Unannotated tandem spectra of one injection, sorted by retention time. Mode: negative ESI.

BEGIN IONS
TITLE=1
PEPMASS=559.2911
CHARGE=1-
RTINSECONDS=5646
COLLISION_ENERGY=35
170.9513 29
205.1590 14
276.3315 26
277.2901 13
281.3162 8
304.9907 9
323.0635 11
330.1768 10
381.0514 43
403.1571 8
417.2424 7
421.8865 17
442.5359 18
472.6707 9
481.3574 34
482.1877 21
483.4390 52
507.1890 17
508.3731 29
512.8196 13
513.7043 45
515.1267 30
516.4291 19
522.3671 18
523.1758 66
524.4413 40
541.2805 100
551.7484 15
END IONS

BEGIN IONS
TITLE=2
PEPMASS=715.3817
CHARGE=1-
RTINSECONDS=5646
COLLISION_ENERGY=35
211.2220 5
429.3298 3
447.0847 8
513.4332 2
678.7755 2
679.3857 100
697.2961 5
699.8759 5
END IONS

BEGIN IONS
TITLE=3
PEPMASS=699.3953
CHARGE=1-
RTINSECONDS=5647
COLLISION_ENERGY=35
263.1327 46
266.0321 9
377.2838 100
387.3088 16
395.3489 8
404.1156 13
421.0694 28
439.3190 15
446.3852 13
463.3381 15
500.3163 35
540.2092 9
541.1248 17
561.4435 8
565.1468 75
594.3273 9
625.1153 8
631.4745 10
634.5564 32
653.3133 13
654.8110 18
663.6974 8
668.6953 16
671.4689 11
681.5003 85
683.1217 12
684.0700 21
684.7571 10
END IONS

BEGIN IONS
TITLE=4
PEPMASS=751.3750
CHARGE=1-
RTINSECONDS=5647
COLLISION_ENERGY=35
287.7164 3
355.2351 3
425.1937 4
467.2347 20
509.1735 11
521.5143 2
537.3850 3
538.6312 3
541.5947 3
545.4451 3
551.2734 11
560.6926 7
561.3901 6
565.2446 2
579.1866 65
621.0417 80
647.2479 7
662.7154 23
663.3162 100
667.3768 3
689.3447 4
691.3850 6
705.2918 12
707.7012 3
713.2684 2
733.5070 19
734.9353 7
736.8028 2
END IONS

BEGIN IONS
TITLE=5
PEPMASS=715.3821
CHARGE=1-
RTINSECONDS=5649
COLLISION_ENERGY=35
211.1781 8
249.2869 8
429.3815 7
447.2408 3
668.1802 4
671.7073 3
679.2869 100
683.6042 2
697.5020 3
END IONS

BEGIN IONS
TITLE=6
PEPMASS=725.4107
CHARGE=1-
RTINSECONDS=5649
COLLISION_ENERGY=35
280.3350 13
397.4832 19
414.3313 47
425.5145 28
431.3614 11
432.3847 17
447.2599 89
449.1837 18
459.2192 13
465.5155 10
489.4058 18
495.4923 16
523.2701 16
553.4653 26
571.5439 31
581.0739 18
583.1169 14
595.4839 24
608.6860 19
622.0453 11
643.2759 20
663.3268 80
667.4329 38
681.0154 100
690.3651 30
707.4594 39
708.9044 31
709.6120 15
END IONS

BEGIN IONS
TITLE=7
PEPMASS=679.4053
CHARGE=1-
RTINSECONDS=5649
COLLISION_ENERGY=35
205.2538 5
211.1189 95
212.0928 79
213.0995 29
232.1982 10
249.2947 100
250.2420 76
251.2946 49
364.8234 6
387.2227 8
405.2949 5
416.4691 6
420.4531 6
429.1207 23
430.2996 44
431.1661 52
447.0796 32
448.1230 53
449.3176 68
485.5483 14
486.1744 6
487.1087 6
570.7957 6
579.6669 5
615.4791 5
617.2454 17
637.4758 9
645.0943 7
END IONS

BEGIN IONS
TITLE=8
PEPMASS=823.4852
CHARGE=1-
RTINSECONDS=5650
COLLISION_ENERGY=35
269.1052 11
345.2546 5
346.0579 6
455.5315 9
472.3157 17
481.4493 20
522.3924 11
548.3672 8
557.5444 10
563.2164 19
567.8603 15
569.7897 9
610.0892 10
627.8060 11
640.4230 22
653.2769 9
655.2870 11
691.2664 12
709.1358 18
719.0536 19
741.1661 9
759.7205 6
765.7219 14
777.6143 21
787.6914 11
791.7559 5
804.4943 42
805.6802 100
END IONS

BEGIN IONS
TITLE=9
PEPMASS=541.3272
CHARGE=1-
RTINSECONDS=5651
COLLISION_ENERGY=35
481.3815 100
END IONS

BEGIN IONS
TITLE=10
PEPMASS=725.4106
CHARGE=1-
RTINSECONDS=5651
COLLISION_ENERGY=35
241.0597 4
279.3343 7
358.3304 4
397.2067 14
399.0569 5
406.4329 13
415.0046 4
417.0649 8
432.3180 10
447.2435 23
448.5289 16
459.2148 10
477.1099 18
533.5751 4
545.4410 13
555.3330 18
580.5442 40
581.3378 23
624.6822 14
625.7492 6
643.3328 9
681.0308 100
681.6612 6
682.9524 24
683.8123 39
691.3894 7
700.4135 6
709.2516 50
END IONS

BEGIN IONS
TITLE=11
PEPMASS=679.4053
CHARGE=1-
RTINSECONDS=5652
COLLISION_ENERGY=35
211.1156 100
212.2226 63
213.1890 31
249.1889 46
250.2595 57
251.2303 22
253.1780 6
254.1613 11
301.3385 3
366.2432 4
376.4131 4
416.4580 23
417.4074 13
425.4107 4
429.2078 29
430.3799 55
431.3242 38
447.2889 17
448.2860 38
449.1548 48
449.7965 4
486.3083 14
607.5330 6
635.3677 12
637.4167 19
645.6760 4
661.7264 5
663.4965 21
END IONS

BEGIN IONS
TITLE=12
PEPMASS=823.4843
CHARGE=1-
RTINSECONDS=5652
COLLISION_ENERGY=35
282.2169 9
357.3162 8
456.0923 34
463.3199 13
475.3814 11
479.5552 25
493.0901 24
517.3483 27
531.3552 4
539.3503 16
569.3944 16
595.7050 13
603.8016 9
631.5309 20
672.4838 5
678.9815 25
679.8981 44
733.5269 5
748.5040 8
777.4128 48
786.4686 100
791.5192 8
804.6978 50
805.5901 15
806.4678 22
END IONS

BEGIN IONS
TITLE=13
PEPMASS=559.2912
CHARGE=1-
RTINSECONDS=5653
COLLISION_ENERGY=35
324.1315 20
330.1655 16
374.3196 26
404.4438 18
426.3497 16
430.4509 8
432.2452 13
460.4421 10
469.4378 5
470.4233 49
476.6722 9
481.2275 10
482.5747 32
486.2198 12
496.6904 44
514.2034 55
515.9788 100
524.3196 55
530.7667 24
541.5270 11
542.3334 68
551.9442 43
END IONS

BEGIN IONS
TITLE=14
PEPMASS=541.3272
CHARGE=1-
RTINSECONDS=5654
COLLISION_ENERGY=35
481.3710 100
END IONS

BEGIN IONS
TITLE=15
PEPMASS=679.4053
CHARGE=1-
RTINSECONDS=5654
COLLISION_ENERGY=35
211.1972 100
212.2030 55
213.2312 16
249.1385 46
250.2412 39
253.2392 9
254.0878 7
277.3169 5
338.1817 6
402.3573 5
416.4948 9
417.3345 5
429.4498 28
430.5008 40
431.3914 30
445.4813 7
447.2005 27
448.2041 50
449.3336 35
486.2518 8
487.0921 11
509.6191 5
617.5048 4
623.3239 5
635.2204 5
637.3596 5
649.3566 4
663.7868 15
END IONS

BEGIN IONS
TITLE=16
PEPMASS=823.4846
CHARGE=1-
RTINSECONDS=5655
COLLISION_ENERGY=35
261.2709 47
269.3351 41
427.2868 66
467.8245 83
484.5117 22
527.2061 74
543.2632 20
553.7654 35
569.5547 23
585.6777 27
656.2166 73
657.2498 100
669.1964 45
694.4482 26
712.5490 76
721.6192 45
735.6281 26
741.5941 28
760.6063 60
762.0046 79
777.3027 44
778.5946 38
779.6521 34
786.7484 72
787.8494 56
804.5329 21
805.2542 50
816.5693 35
END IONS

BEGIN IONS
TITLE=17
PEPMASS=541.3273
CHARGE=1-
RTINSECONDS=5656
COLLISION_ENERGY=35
481.3536 100
END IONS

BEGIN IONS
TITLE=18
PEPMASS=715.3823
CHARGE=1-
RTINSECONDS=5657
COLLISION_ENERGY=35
211.0603 8
249.2211 17
314.9957 3
421.2137 2
429.5226 5
447.3339 11
448.2057 3
462.8737 5
481.0474 5
485.2855 2
571.3834 5
613.3710 4
673.3400 10
679.3458 100
680.2100 31
681.3699 35
698.4630 3
699.4843 10
700.4188 3
END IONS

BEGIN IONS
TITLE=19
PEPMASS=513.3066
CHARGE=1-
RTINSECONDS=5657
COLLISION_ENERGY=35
269.1160 8
277.3111 3
333.2563 4
349.2256 3
371.2011 2
385.2039 8
387.3272 3
393.3645 5
425.1283 5
433.2130 4
436.2394 3
439.4080 11
450.1641 3
451.4935 10
467.3914 100
469.2803 10
477.8535 10
482.3234 4
493.2358 8
495.3755 89
496.2766 4
510.1475 6
END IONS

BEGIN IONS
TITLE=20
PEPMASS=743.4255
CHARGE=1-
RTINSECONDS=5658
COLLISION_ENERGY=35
281.2581 13
283.1234 4
297.1159 12
333.0052 36
368.9279 10
393.4559 9
401.2039 10
419.2086 6
427.1575 19
445.2464 14
463.6845 7
483.2541 4
507.4677 100
581.4949 10
601.3503 6
617.5622 6
640.4167 6
643.3264 4
656.5705 6
658.7574 3
675.6354 12
685.5552 29
697.2106 32
699.4077 36
711.3163 18
715.6889 12
723.2849 7
725.4167 7
END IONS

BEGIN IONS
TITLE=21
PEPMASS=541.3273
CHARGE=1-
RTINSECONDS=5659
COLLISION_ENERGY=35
482.4138 100
END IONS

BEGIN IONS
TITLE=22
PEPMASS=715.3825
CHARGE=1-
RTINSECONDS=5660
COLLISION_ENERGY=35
211.1614 14
212.2236 6
249.1571 8
300.1567 2
429.3986 3
447.4061 8
448.2759 3
449.3779 6
461.5446 2
485.1165 2
571.4951 5
591.6121 2
663.5640 3
673.4874 4
679.2395 100
680.2410 66
681.2885 24
699.5652 6
702.2834 6
END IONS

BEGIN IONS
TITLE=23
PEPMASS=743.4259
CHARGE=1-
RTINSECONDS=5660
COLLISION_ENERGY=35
283.3023 56
333.1074 10
343.3574 8
358.3459 26
383.1130 13
401.3357 7
412.6823 54
419.4069 14
445.4163 8
457.7485 22
467.2827 21
507.3218 31
545.2817 9
568.7584 9
579.6700 8
587.3835 13
593.3417 14
597.7448 21
617.0537 14
678.8055 26
683.8109 20
699.2778 69
700.1673 37
707.2565 32
723.1259 17
725.0712 84
725.8680 100
726.7318 10
END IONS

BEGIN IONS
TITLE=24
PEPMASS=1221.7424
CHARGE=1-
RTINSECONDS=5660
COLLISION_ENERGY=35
931.3364 44
947.2146 29
961.4473 100
1177.2316 28
END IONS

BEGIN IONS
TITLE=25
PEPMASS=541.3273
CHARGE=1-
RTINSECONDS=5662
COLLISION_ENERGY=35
482.3787 100
524.5359 2
END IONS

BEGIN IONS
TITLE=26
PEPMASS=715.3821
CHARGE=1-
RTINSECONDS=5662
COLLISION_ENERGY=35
211.1493 6
249.3069 9
256.3033 2
429.3332 6
447.3856 8
661.7727 2
670.8807 3
679.3285 100
680.3236 44
681.3948 34
699.4575 4
702.4800 4
END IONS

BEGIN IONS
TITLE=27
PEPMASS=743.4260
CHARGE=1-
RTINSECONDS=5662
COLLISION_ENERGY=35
277.2583 7
375.2457 14
412.2911 16
413.2794 16
414.4871 12
431.4977 36
483.7510 17
488.3345 8
507.4403 100
543.3258 21
603.7322 19
608.1199 20
610.6750 10
613.3567 10
625.3679 8
637.2274 14
653.1080 44
678.8576 24
679.6783 27
683.3463 9
696.5051 10
697.4908 67
698.8759 56
705.4191 7
706.7607 8
707.5378 9
725.5345 80
726.9118 21
END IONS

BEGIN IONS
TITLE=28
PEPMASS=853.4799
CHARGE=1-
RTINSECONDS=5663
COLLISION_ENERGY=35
493.2168 3
513.6231 3
531.4282 4
549.4415 3
569.4466 3
575.7546 2
597.5228 3
680.3095 3
681.3224 7
781.7011 3
792.3083 4
807.2623 100
808.6131 2
809.3733 12
817.9520 5
821.7455 6
834.2414 5
834.9061 7
836.0943 5
END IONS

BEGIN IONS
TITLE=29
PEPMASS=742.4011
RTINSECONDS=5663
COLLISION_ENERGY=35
277.2394 7
295.2292 18
321.2033 17
341.3651 20
405.3693 39
406.3274 30
412.1725 16
462.3219 17
468.5301 23
487.4359 34
498.3093 40
505.6804 13
506.4110 60
514.9758 54
668.1223 18
679.0416 14
687.5800 29
696.4547 100
699.7424 7
723.7568 12
724.3708 68
END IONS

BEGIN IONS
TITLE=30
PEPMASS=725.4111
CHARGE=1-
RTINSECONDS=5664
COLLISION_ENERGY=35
211.2127 3
249.1719 8
274.7580 4
283.2271 2
429.4523 6
447.2225 3
485.1196 5
579.8537 4
641.0468 4
664.6766 3
679.3102 100
691.0174 3
707.3632 10
708.2010 3
END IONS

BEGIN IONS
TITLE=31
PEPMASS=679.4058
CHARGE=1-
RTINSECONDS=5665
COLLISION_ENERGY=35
211.1237 100
235.0397 2
249.1908 77
253.1723 8
415.4355 11
429.2742 57
443.4022 3
447.2224 69
485.1442 11
635.3730 3
661.5900 3
END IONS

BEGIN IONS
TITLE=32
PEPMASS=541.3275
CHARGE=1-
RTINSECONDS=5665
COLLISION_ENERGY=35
481.8769 40
482.5125 100
524.2936 4
END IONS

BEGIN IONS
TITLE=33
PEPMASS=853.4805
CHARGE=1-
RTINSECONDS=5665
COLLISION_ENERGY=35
440.2658 13
459.7908 5
523.4641 4
539.5334 3
555.2780 3
558.4571 3
575.3088 5
605.7527 4
623.4065 5
694.4805 4
702.5984 8
713.4492 13
777.5469 4
788.8831 3
789.5950 14
795.7646 3
807.3574 100
835.3798 3
838.4845 2
END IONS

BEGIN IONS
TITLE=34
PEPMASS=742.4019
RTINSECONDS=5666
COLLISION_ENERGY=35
295.1550 13
321.8105 11
368.9490 15
388.4405 21
462.4742 48
463.6909 27
475.5042 7
491.5215 10
503.5388 28
505.3837 100
506.4112 66
507.1727 16
523.4467 35
574.4075 30
595.7172 23
611.4271 24
668.5766 31
679.4337 67
695.5109 41
696.3224 11
703.0302 15
705.5994 71
706.6087 13
710.0736 11
723.6981 51
724.5850 31
END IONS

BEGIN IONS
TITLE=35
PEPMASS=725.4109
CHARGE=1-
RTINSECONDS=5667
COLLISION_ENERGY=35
211.2103 7
415.1814 3
429.3995 2
447.2208 2
556.2332 3
579.8196 4
679.3768 100
681.3814 4
END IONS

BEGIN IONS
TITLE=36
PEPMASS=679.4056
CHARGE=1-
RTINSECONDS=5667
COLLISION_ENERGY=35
211.1046 100
235.1408 3
249.2757 74
253.2061 8
415.4865 12
429.2700 45
443.3915 3
447.1706 57
485.0790 12
635.2662 2
661.4056 3
END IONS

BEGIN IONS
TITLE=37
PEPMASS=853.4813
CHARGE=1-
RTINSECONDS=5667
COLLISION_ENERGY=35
411.2364 7
415.2114 3
424.2551 9
475.1982 3
476.2476 4
480.1621 9
537.4996 2
542.6031 2
545.1713 2
559.1390 7
577.7698 23
621.0920 2
635.2253 2
667.4746 3
693.1308 8
696.3525 2
721.3594 5
728.9177 3
739.4867 2
781.1024 4
791.8181 9
807.2076 100
809.5017 12
816.4797 9
817.5822 5
825.1330 7
835.3390 4
END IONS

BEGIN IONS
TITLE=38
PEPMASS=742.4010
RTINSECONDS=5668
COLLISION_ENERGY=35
280.2386 9
336.1072 22
412.2826 91
415.2346 25
420.8755 35
467.4799 11
470.3307 26
478.3443 25
488.2659 22
505.5283 100
513.1634 22
567.6010 15
576.5352 11
577.6095 20
596.3589 10
650.0613 31
652.1373 37
654.3139 9
657.6271 37
660.0394 12
668.7375 19
679.1536 12
683.3713 30
687.4241 11
697.5762 77
700.8251 7
710.4626 5
724.5755 9
END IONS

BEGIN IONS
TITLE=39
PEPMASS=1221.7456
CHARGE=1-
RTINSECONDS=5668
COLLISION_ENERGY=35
541.1036 100
869.5179 35
1117.1768 73
1162.5349 27
1189.5068 47
1191.5428 31
1202.4226 64
1205.0709 43
END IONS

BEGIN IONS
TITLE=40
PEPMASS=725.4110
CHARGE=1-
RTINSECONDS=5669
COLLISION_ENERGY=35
211.2548 3
429.3448 4
447.3238 3
679.2803 100
END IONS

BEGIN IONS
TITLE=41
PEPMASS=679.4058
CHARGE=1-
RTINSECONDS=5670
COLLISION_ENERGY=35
211.1801 100
235.0237 3
249.1795 75
253.1643 5
415.4915 11
429.3286 54
443.4061 2
447.2758 64
485.1412 13
END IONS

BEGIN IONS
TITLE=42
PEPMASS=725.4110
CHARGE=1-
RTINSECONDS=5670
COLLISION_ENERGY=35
429.2268 5
447.3968 4
515.1896 2
679.3760 100
680.2530 35
END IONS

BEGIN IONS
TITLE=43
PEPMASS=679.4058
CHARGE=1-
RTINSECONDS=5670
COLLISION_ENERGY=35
211.1265 100
212.1118 24
249.1937 65
250.2721 21
253.1257 7
399.3923 3
415.4233 19
429.2731 45
430.2560 23
443.2910 6
444.1966 2
447.2051 51
448.3322 27
462.5529 2
485.0538 10
486.1851 4
635.2535 3
652.2986 2
661.6099 5
662.5081 3
END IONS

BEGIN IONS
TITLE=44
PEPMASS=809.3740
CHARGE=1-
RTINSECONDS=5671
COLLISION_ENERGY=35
320.2856 31
379.0355 29
397.0770 32
438.4368 59
478.3165 24
479.0923 43
481.4626 31
489.6733 24
523.3365 42
561.5336 19
577.2518 29
579.8019 24
605.9101 62
607.5650 19
625.4893 32
635.6400 42
694.4340 36
705.0219 22
737.7043 27
751.6422 19
761.0815 40
762.5607 78
765.3133 22
775.2828 64
776.6444 28
790.2835 100
791.4272 50
807.1861 55
END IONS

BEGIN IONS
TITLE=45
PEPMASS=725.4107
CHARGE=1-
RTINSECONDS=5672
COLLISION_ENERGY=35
211.2630 5
249.0800 7
429.2398 5
430.3484 3
447.1025 3
665.6102 2
679.2332 100
680.3566 66
708.9738 2
END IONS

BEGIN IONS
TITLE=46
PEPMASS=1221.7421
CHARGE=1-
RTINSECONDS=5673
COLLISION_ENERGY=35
789.5396 13
829.2492 24
1060.6018 58
1203.8694 100
END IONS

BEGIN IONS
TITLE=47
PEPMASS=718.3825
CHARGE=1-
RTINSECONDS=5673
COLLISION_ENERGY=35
212.2239 14
249.2176 2
279.3482 3
321.2005 3
326.1360 3
327.0432 3
391.3622 4
392.4628 3
402.4580 6
415.2930 7
429.7344 2
430.5254 5
447.1552 9
479.1382 3
484.8422 2
571.6581 3
584.6229 6
634.3787 3
638.9578 2
674.1781 7
679.3521 100
680.2545 95
681.1935 25
682.2148 15
684.4680 2
699.7452 4
END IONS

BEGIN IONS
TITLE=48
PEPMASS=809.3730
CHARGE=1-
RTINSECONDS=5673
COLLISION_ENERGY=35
248.8934 10
379.1942 10
500.7147 17
552.1988 8
576.3608 56
628.0227 38
636.3204 21
638.5816 66
658.3082 54
662.3294 8
670.6121 13
705.0711 45
711.4688 21
725.1080 52
734.9489 17
749.5181 20
751.4582 9
759.5833 12
762.5961 88
763.6888 33
764.2974 16
765.8050 31
772.4140 12
773.1071 15
776.4089 9
777.1118 26
790.8176 77
791.6633 100
END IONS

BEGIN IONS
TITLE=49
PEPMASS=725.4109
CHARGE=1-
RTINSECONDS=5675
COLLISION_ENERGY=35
429.2227 4
447.2015 4
679.2896 100
680.2943 50
END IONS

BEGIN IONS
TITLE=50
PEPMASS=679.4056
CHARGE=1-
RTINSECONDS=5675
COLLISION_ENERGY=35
211.1294 100
212.1982 28
235.1057 3
249.2039 77
250.3024 24
253.1857 8
415.4398 25
416.5014 13
425.4561 3
429.3424 55
430.3787 28
443.4869 6
447.1859 48
448.2827 19
485.1525 15
486.1678 9
636.4987 2
652.2429 2
661.4042 4
662.1913 4
662.8397 4
END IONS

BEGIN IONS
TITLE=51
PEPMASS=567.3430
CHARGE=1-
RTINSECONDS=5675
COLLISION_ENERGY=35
507.4510 100
END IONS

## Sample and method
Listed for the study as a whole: Petroselinum crispum, blank sample
MS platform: LTQ-FT (Thermo Fisher Scientific)
Run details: organism: Petroselinum crispum; treatment: cultivation shelf grown, 15N labeled; cultivar: Paramount; tissue: shoot
Project: LC-MS analysis of parsley
